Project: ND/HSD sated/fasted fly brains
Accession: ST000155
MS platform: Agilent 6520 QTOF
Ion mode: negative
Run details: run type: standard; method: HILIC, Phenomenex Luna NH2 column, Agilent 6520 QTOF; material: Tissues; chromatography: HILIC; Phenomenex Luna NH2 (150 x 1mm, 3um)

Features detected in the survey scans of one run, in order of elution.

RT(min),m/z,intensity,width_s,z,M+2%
32.83,958.974,8.3e2,22,-,-
32.83,165.023,7.0e2,9,-,-
32.83,441.872,5.4e2,32,-,-
32.86,380.904,9.9e2,99,-,-
32.86,499.845,6.3e2,26,-,-
32.86,168.962,6.2e2,26,-,-
32.88,1030.016,7.9e2,12,-,-
32.88,399.865,7.4e2,9,-,-
32.89,176.930,8.4e2,92,-,-
32.89,138.937,6.3e2,14,-,-
32.91,165.019,6.6e2,11,-,-
32.91,174.059,5.6e2,18,-,-
32.93,138.941,6.3e2,6,-,-
32.93,366.890,5.6e2,17,-,-
32.94,253.019,9.1e2,16,-,-
32.94,254.903,5.4e2,23,-,-
32.96,256.236,5.8e2,61,-,-
32.98,356.992,1.2e3,19,-,-
32.99,638.780,6.7e2,45,-,-
32.99,612.778,5.2e2,8,-,-
33.03,984.001,1.0e3,14,-,-
33.03,209.067,7.8e2,20,-,-
33.03,138.936,7.5e2,5,-,-
33.03,253.021,6.5e2,7,-,-
33.04,434.971,6.7e2,45,-,-
33.04,94.981,5.2e2,21,-,-
33.06,314.904,7.1e2,17,-,-
33.08,141.016,7.6e2,41,-,-
33.08,209.933,5.9e2,16,-,-
33.09,388.813,5.5e2,24,-,-
33.09,612.788,5.4e2,9,-,-
33.09,271.086,5.2e2,12,-,-
33.11,311.906,8.8e2,17,-,-
33.13,416.875,6.8e2,14,-,-
33.13,212.914,6.1e2,9,-,-
33.14,318.889,1.3e3,11,-,-
33.14,150.938,1.1e3,8,-,-
33.14,259.923,8.5e2,24,-,-
33.14,138.939,7.2e2,6,-,-
33.14,254.907,6.3e2,11,-,-
